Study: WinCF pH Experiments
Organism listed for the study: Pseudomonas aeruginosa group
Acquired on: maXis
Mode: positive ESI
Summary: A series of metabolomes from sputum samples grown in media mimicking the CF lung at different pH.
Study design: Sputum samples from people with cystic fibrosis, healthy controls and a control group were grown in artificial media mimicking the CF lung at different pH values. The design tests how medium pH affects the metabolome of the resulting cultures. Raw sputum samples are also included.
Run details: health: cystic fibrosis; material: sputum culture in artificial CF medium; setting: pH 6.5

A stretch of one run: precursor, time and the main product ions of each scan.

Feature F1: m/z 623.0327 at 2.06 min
623.026 <100> 540.005 <41> 476.000 <22> 477.989 <21> 393.969 <19> 558.020 <18> 394.040 <16> 275.038 <15> 621.532 <14> 512.244 <13> 222.984 <13> 292.202 <13> 332.899 <13> 305.048 <13> 540.988 <13> 463.271 <12> 542.019 <12> 310.926 <12> 621.235 <12> 352.944 <12> 413.967 <12> 288.926 <11> 293.709 <11> 371.954 <11> 443.297 <11> 599.369 <11> 494.009 <11> 505.093 <11>

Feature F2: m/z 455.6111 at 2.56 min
152.056 <100> 136.061 <51> 112.049 <39> 153.061 <29> 232.081 <27> 348.065 <26> 129.098 <25> 135.031 <22> 444.675 <18> 217.093 <17> 230.158 <17> 126.065 <16> 285.131 <16> 117.072 <15> 375.675 <15> 173.089 <15> 298.107 <15> 372.699 <15> 379.224 <15> 242.150 <14> 328.169 <14> 197.114 <14> 412.103 <13> 110.070 <13> 148.072 <13> 188.056 <13> 216.087 <13> 304.147 <12>

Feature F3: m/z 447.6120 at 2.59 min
136.062 <100> 152.057 <91> 216.088 <37> 137.061 <29> 206.096 <22> 380.184 <18> 427.167 <18> 135.031 <18> 227.171 <18> 244.124 <17> 136.100 <17> 203.115 <17> 348.069 <17> 372.139 <17> 266.122 <16> 316.903 <16> 130.051 <16> 174.091 <16> 225.111 <16> 148.065 <16> 129.101 <15> 149.070 <15> 142.995 <15> 173.093 <15> 328.007 <15> 112.052 <15> 422.190 <15> 99.041 <14>

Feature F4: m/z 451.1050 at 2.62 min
152.056 <100> 153.059 <14> 136.062 <14> 161.060 <14> 135.030 <12> 216.084 <11> 227.135 <10> 152.082 <9> 278.122 <9> 171.072 <9> 418.981 <8> 112.049 <8> 186.120 <8> 268.068 <7> 362.145 <7> 309.204 <7> 343.703 <7> 393.665 <7> 200.987 <7> 346.007 <7> 372.023 <7> 207.080 <7> 211.122 <7> 227.111 <7> 305.052 <7> 170.101 <7> 328.025 <7> 413.228 <7>

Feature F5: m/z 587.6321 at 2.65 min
112.049 <100> 152.056 <61> 136.061 <41> 216.089 <40> 153.057 <34> 161.066 <30> 492.073 <20> 232.076 <17> 385.076 <15> 396.194 <15> 412.089 <14> 565.074 <14> 486.255 <14> 130.051 <13> 290.042 <13> 405.202 <13> 233.084 <13> 126.061 <13> 414.101 <13> 550.025 <12> 217.107 <12> 260.132 <12> 248.082 <12> 285.114 <12> 168.065 <12> 494.071 <12> 511.281 <12> 137.061 <11>

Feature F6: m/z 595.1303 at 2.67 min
152.056 <100> 216.087 <83> 112.050 <45> 136.061 <34> 126.064 <25> 385.091 <21> 153.062 <21> 192.081 <19> 225.081 <17> 458.117 <14> 283.147 <14> 305.050 <13> 232.098 <13> 161.065 <12> 227.147 <12> 137.065 <12> 129.096 <12> 505.017 <12> 231.124 <12> 333.150 <12> 207.077 <11> 277.043 <11> 304.188 <11> 585.344 <11> 315.061 <10> 95.027 <10> 232.077 <10> 187.079 <10>

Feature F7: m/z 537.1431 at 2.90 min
241.038 <100> 223.027 <61> 371.080 <41> 259.050 <36> 205.016 <32> 389.088 <18> 242.037 <14> 224.027 <10> 372.083 <9> 390.086 <9> 391.115 <9> 259.100 <8> 392.117 <8> 205.046 <7> 129.110 <7> 207.097 <7> 395.853 <7> 399.218 <6> 127.057 <6> 264.054 <6> 324.979 <6> 444.684 <6> 373.106 <6> 199.106 <6> 213.088 <6> 260.051 <6> 245.085 <6> 319.655 <6>

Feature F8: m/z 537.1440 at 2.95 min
241.037 <100> 223.027 <73> 371.081 <49> 205.018 <47> 259.049 <22> 389.091 <19> 372.086 <15> 242.043 <10> 224.031 <9> 391.124 <5> 392.126 <4> 155.080 <4> 261.048 <4>

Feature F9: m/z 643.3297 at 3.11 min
229.155 <100> 230.155 <41> 286.137 <26> 352.146 <20> 387.191 <19> 132.099 <16> 302.100 <16> 643.337 <12> 513.230 <12> 186.083 <11> 217.086 <10> 281.127 <10> 388.191 <10> 227.795 <10> 228.182 <10> 227.090 <10> 259.135 <10> 466.147 <10> 228.107 <10> 196.150 <9> 455.216 <9> 303.108 <9> 397.167 <9> 156.075 <9> 248.029 <9> 340.244 <9> 568.771 <9> 94.053 <9>

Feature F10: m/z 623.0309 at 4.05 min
623.033 <100> 540.011 <77> 605.956 <58> 607.950 <53> 478.000 <30> 553.920 <26> 455.985 <25> 187.114 <18> 248.981 <18> 476.022 <17> 528.000 <17> 464.072 <17> 621.345 <17> 177.120 <16> 439.189 <16> 509.190 <16> 558.016 <16> 167.939 <16> 308.991 <16> 405.883 <16> 457.004 <16> 621.513 <16> 509.347 <15> 517.318 <15> 545.025 <15> 479.015 <15> 190.971 <15> 412.057 <14>

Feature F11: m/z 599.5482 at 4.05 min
599.548 <100> 213.123 <21> 290.988 <17> 461.464 <16> 493.148 <15> 120.085 <15> 237.113 <14> 293.155 <14> 130.135 <13> 201.123 <13> 466.198 <13> 147.111 <13> 440.223 <13> 402.961 <13> 352.086 <12> 131.071 <12> 154.154 <11> 258.144 <11> 505.170 <11> 227.180 <11> 340.145 <11> 438.827 <11> 443.101 <11> 510.262 <11> 134.041 <11> 575.022 <11> 129.105 <10> 184.076 <10>

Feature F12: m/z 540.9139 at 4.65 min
354.945 <100> 352.947 <79> 379.033 <34> 381.024 <31> 540.911 <29> 231.167 <23> 504.260 <18> 210.071 <15> 202.954 <15> 200.951 <15> 274.040 <15> 367.117 <14> 355.951 <14> 211.092 <14> 245.135 <14> 166.068 <14> 268.038 <14> 270.177 <14> 332.972 <14> 289.193 <13> 288.286 <13> 460.997 <13> 427.141 <13> 240.223 <12> 185.083 <12> 170.171 <12> 297.945 <12> 381.091 <12>

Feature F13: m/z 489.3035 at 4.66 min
470.283 <100> 413.266 <49> 186.071 <40> 177.112 <36> 183.071 <36> 360.203 <36> 185.142 <34> 245.110 <34> 327.661 <34> 133.062 <34> 227.057 <33> 129.105 <33> 149.024 <32> 221.073 <32> 331.946 <32> 135.079 <32> 203.875 <32> 358.138 <32> 252.127 <31> 322.129 <31> 378.252 <30> 234.083 <30> 295.155 <29> 152.058 <28> 209.145 <28> 277.075 <27> 305.142 <27> 432.292 <26>

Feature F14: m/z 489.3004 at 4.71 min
489.299 <100> 413.273 <30> 470.292 <30> 414.276 <23> 480.917 <16> 387.220 <16> 226.168 <15> 119.081 <14> 243.209 <14> 429.260 <14> 472.298 <14> 324.739 <14> 395.260 <14> 408.493 <14> 338.247 <13> 201.153 <13> 471.279 <13> 135.080 <13> 291.204 <12> 152.053 <12> 340.254 <12> 255.210 <12> 210.138 <11> 316.114 <11> 431.313 <10> 213.116 <10> 270.138 <10> 479.240 <10>

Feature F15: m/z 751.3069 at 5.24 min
437.190 <100> 438.187 <21> 337.097 <19> 635.385 <17> 173.075 <15> 513.270 <14> 482.357 <14> 578.903 <14> 284.870 <13> 531.753 <13> 321.691 <13> 333.313 <13> 575.985 <13> 229.164 <12> 240.033 <12> 173.145 <12> 111.044 <11> 425.123 <11> 436.971 <11> 447.097 <11> 470.051 <11> 389.296 <11> 410.742 <11> 129.055 <11> 417.692 <10> 517.014 <10> 337.138 <10> 415.230 <10>

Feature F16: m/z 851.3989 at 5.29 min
437.194 <100> 438.204 <42> 417.222 <24> 439.199 <14> 217.078 <13> 122.058 <13> 181.081 <13> 813.585 <12> 139.042 <11> 220.108 <11> 577.541 <11> 679.046 <11> 714.794 <11> 226.097 <11> 339.057 <11> 433.248 <11> 136.074 <11> 550.079 <11> 440.164 <10> 603.904 <10> 701.175 <10> 545.190 <10> 218.795 <9> 437.450 <9> 289.142 <9> 808.072 <9> 537.167 <9> 553.950 <9>

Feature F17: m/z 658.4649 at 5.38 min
244.264 <100> 245.266 <14> 149.138 <12> 167.146 <9> 179.150 <9> 104.107 <8> 365.136 <8> 478.350 <8> 281.151 <8> 280.169 <7> 221.224 <7> 282.245 <7> 349.176 <7> 421.999 <7> 210.966 <7> 282.893 <7> 207.173 <7> 245.227 <7> 304.234 <7> 388.940 <7> 243.107 <7> 342.985 <7> 437.187 <7> 244.199 <7> 184.074 <6> 203.178 <6> 478.811 <6> 116.068 <6>

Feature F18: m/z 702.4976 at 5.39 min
184.073 <100> 288.288 <72> 289.294 <29> 303.232 <13> 337.102 <11> 286.269 <11> 268.263 <11> 437.202 <10> 184.101 <9> 185.072 <8> 104.105 <7> 183.163 <7> 441.156 <7> 106.047 <7> 294.249 <7> 384.184 <7> 290.299 <7> 337.157 <7> 383.105 <7> 385.326 <7> 136.072 <6> 437.991 <6> 221.139 <6> 438.195 <6> 166.061 <6> 332.987 <6> 304.286 <6> 309.296 <6>

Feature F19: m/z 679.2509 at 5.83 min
365.134 <100> 337.103 <62> 366.141 <16> 311.259 <13> 338.102 <10> 184.070 <9> 330.727 <8> 339.104 <8> 338.147 <8> 461.865 <8> 582.222 <8> 367.144 <8> 542.853 <8> 131.037 <7> 367.205 <7> 126.054 <7> 341.359 <7> 211.124 <7> 363.262 <7> 218.072 <7> 337.277 <7> 437.190 <7> 576.920 <7> 123.119 <7> 140.141 <7> 361.183 <7> 367.245 <7> 400.231 <7>

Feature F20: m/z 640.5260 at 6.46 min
365.134 <100> 366.141 <39> 163.073 <27> 242.280 <19> 133.088 <14> 399.255 <14> 541.169 <10> 282.285 <9> 186.072 <9> 135.084 <9> 341.992 <9> 205.093 <9> 199.067 <8> 365.240 <8> 562.149 <8> 288.092 <8> 367.136 <8> 280.162 <8> 282.890 <8> 104.107 <8> 385.213 <8> 432.099 <8> 299.337 <8> 142.091 <8> 330.894 <8> 330.999 <8> 424.943 <8> 183.093 <7>

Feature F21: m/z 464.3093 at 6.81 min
464.309 <100> 312.218 <16> 383.253 <15> 112.121 <15> 156.075 <14> 269.248 <14> 428.734 <14> 184.076 <13> 168.042 <13> 207.092 <13> 127.036 <12> 242.225 <12> 287.681 <12> 153.131 <12> 171.058 <11> 137.085 <11> 91.057 <11> 151.109 <11> 165.089 <11> 339.329 <11> 354.279 <11> 286.953 <10> 124.087 <10> 142.051 <10> 274.238 <10> 159.021 <10> 267.041 <10> 392.303 <10>

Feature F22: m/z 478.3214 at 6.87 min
478.320 <100> 329.201 <8> 449.288 <5> 470.379 <5> 149.129 <5> 454.177 <4> 316.337 <4> 264.273 <4> 184.113 <4> 421.450 <4> 341.124 <4> 469.534 <4> 314.363 <4> 171.062 <4> 233.032 <4> 390.257 <4> 184.077 <4> 424.197 <4> 191.061 <4> 340.302 <4> 462.535 <4> 150.984 <4> 197.086 <3> 287.198 <3> 301.183 <3> 138.054 <3> 256.307 <3> 149.029 <3>

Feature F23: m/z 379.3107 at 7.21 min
379.312 <100> 184.075 <30> 264.206 <14> 198.964 <13> 335.211 <12> 251.040 <12> 154.942 <12> 216.745 <12> 334.360 <12> 265.144 <11> 121.103 <11> 130.103 <11> 326.214 <11> 219.175 <11> 313.347 <11> 269.225 <10> 141.075 <10> 232.072 <10> 295.170 <10> 149.032 <9> 280.156 <9> 359.224 <9> 374.025 <9> 165.089 <8> 189.986 <8> 359.198 <8> 103.057 <8> 207.032 <8>

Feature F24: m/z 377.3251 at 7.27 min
123.119 <100> 152.090 <91> 96.080 <72> 184.067 <71> 115.085 <70> 349.264 <70> 133.099 <67> 241.164 <67> 320.206 <65> 375.370 <63> 318.320 <62> 251.036 <61> 188.072 <57> 218.160 <55> 105.075 <54> 182.080 <54> 190.169 <52> 264.271 <52> 343.231 <51> 176.116 <50> 293.294 <50> 317.236 <50> 319.928 <50> 98.066 <44> 121.072 <44> 175.142 <43> 335.181 <43> 245.107 <41>

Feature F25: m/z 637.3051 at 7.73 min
581.238 <100> 393.084 <56> 637.299 <38> 582.242 <30> 526.192 <20> 581.328 <17> 470.137 <16> 583.354 <16> 325.265 <16> 337.020 <15> 525.179 <15> 351.287 <13> 583.253 <13> 147.120 <13> 184.073 <12> 197.072 <12> 335.166 <12> 363.189 <12> 371.762 <12> 125.076 <11> 278.291 <11> 341.348 <11> 495.401 <11> 293.215 <11> 365.154 <11> 197.153 <11> 257.272 <10> 495.451 <10>

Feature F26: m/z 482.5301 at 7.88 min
482.527 <100> 254.287 <25> 464.512 <22> 184.068 <20> 184.108 <19> 480.458 <19> 341.066 <17> 181.087 <17> 341.309 <17> 84.083 <16> 465.510 <16> 340.281 <15> 480.909 <15> 188.075 <15> 458.884 <15> 203.058 <15> 187.109 <14> 295.088 <14> 175.084 <14> 408.369 <14> 183.136 <12> 375.348 <12> 286.327 <12> 173.038 <12> 242.277 <11> 343.268 <11> 383.124 <11> 445.263 <11>

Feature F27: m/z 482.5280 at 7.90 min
482.527 <100> 254.290 <29> 282.316 <22> 464.517 <21> 258.283 <15> 183.153 <15> 375.371 <14> 107.081 <13> 308.297 <13> 121.102 <13> 184.073 <13> 242.293 <13> 193.191 <13> 327.763 <13> 105.071 <12> 135.123 <12> 286.300 <12> 123.117 <12> 183.098 <12> 257.969 <12> 263.202 <12> 226.270 <12> 284.353 <12> 349.279 <12> 407.306 <12> 439.273 <12> 468.683 <11> 154.156 <11>

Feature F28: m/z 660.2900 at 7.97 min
660.291 <100> 264.269 <51> 520.506 <49> 372.291 <37> 184.070 <32> 280.266 <31> 521.518 <31> 337.240 <20> 173.075 <19> 336.135 <19> 120.964 <17> 322.265 <17> 455.351 <17> 333.294 <17> 306.205 <17> 313.106 <17> 658.636 <17> 502.496 <16> 524.726 <16> 165.119 <16> 168.062 <16> 503.477 <16> 277.085 <15> 342.337 <15> 363.238 <15> 603.536 <15> 520.559 <14> 321.202 <14>

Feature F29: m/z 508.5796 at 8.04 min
508.583 <100> 177.110 <24> 152.117 <24> 124.089 <21> 327.205 <20> 113.129 <20> 243.101 <19> 133.089 <18> 255.246 <18> 178.018 <17> 253.097 <17> 175.068 <17> 243.215 <17> 238.139 <16> 125.083 <16> 159.081 <16> 494.362 <16> 184.076 <15> 161.060 <15> 161.128 <15> 493.421 <15> 367.155 <14> 369.337 <14> 149.102 <14> 259.260 <14> 275.097 <14> 451.352 <14> 169.131 <13>

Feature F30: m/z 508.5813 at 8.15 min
508.585 <100> 123.117 <17> 206.789 <14> 108.058 <13> 493.334 <12> 479.485 <12> 229.194 <12> 264.271 <12> 111.117 <12> 192.143 <11> 173.130 <11> 492.566 <11> 411.448 <11> 211.125 <11> 190.032 <10> 479.443 <10> 81.998 <10> 407.326 <10> 447.379 <10> 124.003 <10> 155.009 <10> 154.126 <9> 219.130 <9> 492.442 <9> 201.081 <9> 253.271 <9> 367.323 <9> 282.315 <9>

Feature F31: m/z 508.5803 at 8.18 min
508.580 <100> 480.452 <10> 153.128 <9> 338.212 <9> 415.186 <9> 109.034 <9> 492.451 <8> 108.079 <8> 267.187 <8> 166.045 <8> 189.085 <8> 137.141 <7> 157.099 <7> 250.266 <7> 119.092 <7> 97.100 <7> 226.252 <7> 505.465 <7> 395.350 <7> 128.116 <6> 447.400 <6> 279.344 <6> 394.352 <6> 405.286 <6> 474.484 <6> 177.104 <6> 228.780 <6> 342.304 <6>

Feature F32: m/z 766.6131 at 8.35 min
184.072 <100> 185.077 <16> 250.175 <13> 186.078 <12> 221.174 <9> 184.109 <8> 381.287 <8> 624.515 <7> 623.500 <6> 125.003 <5> 294.162 <5> 220.168 <5> 120.970 <4> 266.169 <4> 249.172 <4>

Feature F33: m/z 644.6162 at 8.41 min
284.293 <100> 286.309 <93> 285.296 <36> 287.314 <25> 184.073 <8> 288.312 <8> 102.092 <6> 281.143 <6> 283.266 <6> 267.278 <5> 259.243 <5> 286.792 <5> 227.116 <4> 304.312 <4> 513.237 <4> 168.090 <4> 364.320 <4> 365.286 <4> 129.139 <4> 262.160 <4> 365.142 <4> 97.025 <4> 111.119 <4> 201.037 <4> 381.828 <4>

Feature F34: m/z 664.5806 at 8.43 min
381.295 <100> 382.302 <30> 184.070 <17> 307.187 <16> 385.240 <12> 109.100 <11> 306.285 <11> 523.472 <11> 378.292 <11> 309.242 <10> 502.509 <10> 603.389 <10> 520.513 <10> 111.083 <9> 303.034 <9> 522.428 <9> 321.209 <9> 244.994 <9> 253.248 <9> 307.288 <9> 301.158 <9> 524.488 <9> 661.327 <9> 277.244 <9> 140.143 <9> 177.112 <9> 185.069 <8> 268.265 <8>

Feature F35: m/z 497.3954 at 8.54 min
494.567 <100> 137.059 <38> 254.279 <38> 478.539 <27> 355.439 <25> 177.112 <24> 258.278 <22> 285.255 <22> 129.105 <22> 164.936 <22> 227.042 <21> 140.066 <21> 417.368 <20> 455.517 <20> 274.191 <19> 287.229 <19> 298.244 <19> 437.462 <18> 263.124 <18> 289.237 <18> 295.306 <18> 394.447 <18> 272.335 <17> 184.071 <17> 282.278 <17> 215.106 <16> 257.142 <16> 286.307 <16>

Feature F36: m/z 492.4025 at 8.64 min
492.398 <100> 283.241 <14> 133.104 <13> 139.053 <13> 174.094 <12> 312.341 <12> 98.980 <12> 111.115 <11> 184.073 <11> 282.288 <11> 264.267 <11> 409.241 <11> 268.149 <10> 164.153 <10> 211.093 <10> 181.054 <9> 118.085 <9> 154.082 <9> 179.102 <9> 431.329 <9> 254.238 <9> 316.669 <9> 333.179 <9> 362.201 <9> 185.167 <8> 429.351 <8> 255.246 <8> 420.333 <8>

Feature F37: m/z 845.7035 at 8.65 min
184.073 <100> 185.077 <19> 661.612 <11> 125.003 <9> 224.101 <5> 760.570 <5> 479.367 <5> 366.124 <5> 357.323 <5> 843.629 <5> 274.126 <4> 482.525 <4> 204.088 <4> 483.538 <4> 348.150 <4> 177.110 <4> 186.123 <4> 433.343 <4> 662.624 <4> 184.008 <4> 591.540 <4> 842.578 <4>

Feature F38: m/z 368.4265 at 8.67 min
368.426 <100> 324.336 <15> 220.129 <10> 275.206 <10> 311.133 <9> 184.071 <9> 277.294 <9> 312.207 <8> 161.136 <8> 322.318 <8> 228.184 <8> 266.183 <7> 316.047 <7> 265.260 <6> 327.222 <6> 96.086 <6> 135.116 <6> 139.049 <6> 207.137 <6> 123.116 <6> 186.136 <6> 273.984 <6> 366.002 <6> 193.116 <5> 296.095 <5> 366.287 <5> 197.139 <5> 239.171 <5>

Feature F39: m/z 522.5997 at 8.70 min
522.595 <100> 296.265 <29> 83.906 <18> 513.834 <15> 493.465 <14> 107.081 <13> 185.990 <13> 282.284 <13> 425.392 <13> 427.336 <13> 240.089 <12> 520.556 <12> 302.209 <12> 408.372 <12> 121.061 <11> 195.144 <11> 237.113 <11> 339.270 <11> 447.304 <10> 269.306 <10> 184.072 <10> 311.297 <10> 348.355 <9> 378.327 <9> 400.324 <9> 110.095 <9> 274.146 <9> 296.322 <9>

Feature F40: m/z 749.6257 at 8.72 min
184.074 <100> 185.075 <14> 605.547 <10> 606.555 <9> 177.084 <5> 361.277 <5> 611.540 <4> 359.256 <4>

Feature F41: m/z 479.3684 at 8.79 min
254.281 <100> 464.521 <57> 417.332 <34> 226.252 <31> 258.277 <27> 479.369 <26> 123.116 <25> 282.314 <25> 312.287 <24> 181.067 <23> 477.372 <23> 281.290 <23> 52.973 <23> 157.104 <23> 135.122 <22> 419.350 <22> 214.252 <21> 291.261 <20> 456.136 <20> 463.656 <19> 206.091 <19> 230.919 <19> 120.083 <19> 184.072 <19> 311.302 <19> 137.136 <18> 92.910 <18> 241.235 <18>

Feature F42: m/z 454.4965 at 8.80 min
454.493 <100> 286.306 <25> 258.275 <24> 230.252 <23> 226.252 <22> 198.227 <15> 159.111 <15> 214.255 <15> 437.500 <14> 125.129 <14> 163.146 <14> 182.156 <14> 366.302 <13> 91.055 <13> 135.044 <13> 263.188 <12> 254.283 <12> 103.055 <12> 111.115 <12> 216.177 <12> 137.126 <12> 452.429 <12> 227.254 <11> 240.224 <11> 452.510 <11> 132.110 <10> 371.245 <10> 130.160 <10>

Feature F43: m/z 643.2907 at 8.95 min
643.294 <100> 282.278 <14> 641.476 <12> 623.310 <11> 124.082 <11> 410.368 <11> 149.092 <10> 335.188 <10> 353.187 <10> 488.375 <9> 145.097 <9> 235.048 <9> 624.316 <9> 280.115 <9> 169.136 <9> 184.077 <9> 152.095 <8> 306.182 <8> 458.381 <8> 311.102 <8> 257.142 <8> 329.243 <8> 336.299 <8> 638.697 <8> 123.114 <8> 313.290 <8> 337.186 <8> 417.153 <8>

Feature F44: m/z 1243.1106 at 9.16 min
760.582 <100> 758.569 <78> 761.585 <74> 759.564 <43> 184.073 <41> 762.602 <32> 760.493 <24> 853.675 <21> 761.688 <20> 1227.637 <16> 505.299 <15> 825.700 <14> 621.413 <14> 185.078 <14> 757.738 <13> 763.584 <13> 367.151 <12> 1225.743 <12> 661.635 <12> 765.770 <12> 312.316 <12> 761.008 <12> 679.553 <11> 734.590 <11> 748.639 <11> 753.569 <11> 785.566 <11> 513.207 <11>

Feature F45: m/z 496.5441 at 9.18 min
496.538 <100> 254.247 <87> 494.567 <46> 272.256 <36> 272.292 <31> 268.297 <17> 452.305 <17> 240.270 <16> 254.287 <15> 255.248 <14> 381.810 <13> 283.321 <11> 255.297 <11> 241.276 <11> 363.353 <11> 244.262 <11> 340.193 <10> 119.083 <10> 134.106 <10> 175.042 <10> 371.369 <10> 123.039 <10> 240.193 <10> 142.160 <9> 287.273 <9> 133.099 <9> 138.139 <9> 156.010 <9>

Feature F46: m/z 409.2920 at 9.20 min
184.073 <100> 264.270 <76> 280.295 <66> 124.998 <58> 251.163 <53> 135.125 <48> 98.984 <39> 336.763 <38> 292.730 <37> 347.328 <34> 108.075 <34> 140.106 <34> 186.223 <33> 237.144 <33> 303.153 <33> 184.096 <31> 187.950 <30> 112.117 <30> 296.342 <30> 320.345 <30> 109.104 <29> 242.283 <29> 265.267 <29> 211.107 <28> 270.302 <28> 298.232 <28> 109.065 <27> 132.102 <27>

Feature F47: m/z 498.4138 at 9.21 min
254.249 <100> 496.543 <47> 255.252 <20> 272.261 <19> 272.294 <15> 424.386 <9> 245.264 <9> 226.254 <8> 258.273 <8> 244.258 <8> 495.572 <7> 136.833 <7> 147.121 <7> 496.270 <6> 389.340 <6> 243.284 <6> 257.126 <6> 245.191 <6> 247.240 <6> 377.295 <6> 283.320 <6> 317.314 <6> 228.284 <5> 373.336 <5> 439.343 <5> 446.388 <5> 95.084 <5> 151.148 <5>

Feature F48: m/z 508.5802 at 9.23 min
508.582 <100> 447.377 <10> 376.215 <8> 446.324 <6> 492.538 <5> 490.344 <5> 268.305 <5> 506.368 <5> 256.296 <5> 308.181 <5> 286.310 <4> 397.393 <4> 502.091 <4> 133.084 <4> 477.502 <4> 95.081 <4> 490.498 <4> 97.104 <3> 132.106 <3> 297.253 <3> 362.027 <3> 123.112 <3> 141.105 <3> 413.268 <3> 432.278 <3> 184.070 <3> 327.222 <3> 268.270 <3>

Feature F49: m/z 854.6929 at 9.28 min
184.073 <100> 482.519 <18> 575.498 <14> 283.025 <12> 164.018 <10> 454.497 <10> 505.347 <9> 441.289 <9> 571.894 <9> 204.113 <9> 185.075 <8> 523.602 <8> 595.637 <8> 654.601 <8> 854.688 <8> 483.542 <8> 852.655 <8> 479.362 <8> 484.533 <8> 254.151 <8> 734.543 <8> 313.275 <7> 354.233 <7> 522.579 <7> 186.075 <7> 292.286 <7> 566.435 <7> 444.361 <7>

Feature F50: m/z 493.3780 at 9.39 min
433.321 <100> 405.323 <45> 451.334 <39> 435.328 <21> 398.377 <18> 434.321 <16> 407.329 <14> 362.315 <12> 148.927 <12> 452.339 <11> 191.204 <11> 226.246 <11> 425.001 <11> 184.073 <11> 454.506 <11> 294.309 <11> 139.030 <11> 155.007 <11> 181.155 <10> 254.285 <10> 133.102 <10> 189.061 <10> 286.324 <10> 447.274 <10> 453.403 <10> 454.403 <10> 242.281 <10> 365.253 <10>

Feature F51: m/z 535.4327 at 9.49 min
282.282 <100> 282.315 <100> 533.408 <84> 475.411 <80> 473.389 <79> 286.311 <73> 535.431 <69> 155.010 <62> 520.593 <58> 533.380 <57> 363.183 <51> 415.391 <46> 476.419 <46> 413.346 <40> 121.101 <36> 268.300 <35> 177.171 <34> 197.043 <34> 185.114 <34> 477.365 <34> 95.086 <33> 264.276 <33> 163.141 <32> 249.252 <32> 529.581 <32> 532.503 <32> 303.334 <31> 109.096 <30>
